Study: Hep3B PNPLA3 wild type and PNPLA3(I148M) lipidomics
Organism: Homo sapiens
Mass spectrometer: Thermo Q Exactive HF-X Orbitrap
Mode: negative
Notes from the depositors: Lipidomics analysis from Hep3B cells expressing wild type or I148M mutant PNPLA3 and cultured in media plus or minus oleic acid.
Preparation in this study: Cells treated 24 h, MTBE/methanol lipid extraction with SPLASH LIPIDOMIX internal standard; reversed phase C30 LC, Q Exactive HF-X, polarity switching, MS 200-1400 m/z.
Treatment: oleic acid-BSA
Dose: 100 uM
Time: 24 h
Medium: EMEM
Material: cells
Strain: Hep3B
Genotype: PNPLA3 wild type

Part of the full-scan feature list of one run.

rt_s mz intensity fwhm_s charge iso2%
192 554.3463 3.4e5 11 1 6
193 271.2280 1.1e5 7 1 -
195 466.2938 1.1e5 8 1 -
208 327.2330 9.6e4 12 1 -
209 297.2435 4.9e4 10 1 -
220 253.2171 7.1e4 13 - -
221 520.3854 8.7e4 7 1 -
222 353.1427 6.0e4 12 1 -
226 348.9540 5.3e4 24 - -
227 303.2329 2.2e5 11 1 -
227 694.4300 7.7e4 27 - -
228 375.2751 4.5e4 7 1 -
229 443.2625 6.7e4 15 1 -
231 271.0159 1.7e5 44 - -
234 720.4460 1.1e5 22 - -
236 299.9190 6.1e4 25 - -
236 1091.7246 6.1e4 10 1 -
236 632.3932 4.3e4 22 - -
236 721.4493 4.2e4 22 - -
237 214.4931 6.0e4 16 - -
238 212.9787 3.6e5 31 - -
238 636.3495 2.9e5 11 1 -
238 698.3201 5.0e4 13 - -
239 704.3370 8.0e4 14 1 -
239 772.3240 6.2e4 9 - -
239 313.2384 5.1e4 21 - -
239 568.1148 4.8e4 10 2 -
239 513.2853 4.4e4 15 - -
239 840.3112 4.1e4 14 - -
239 215.0920 3.7e4 12 - -
240 283.2644 5.9e4 11 - -
240 344.9789 4.9e4 22 - -
240 239.0921 3.9e4 13 - -
240 572.3320 3.7e4 12 - -
240 227.0921 3.7e4 15 - -
241 221.1542 3.6e4 16 - -
242 429.2823 1.3e5 6 - -
242 207.0882 7.5e4 26 - -
242 329.2483 7.1e4 5 - -
242 264.9342 6.8e4 29 - -
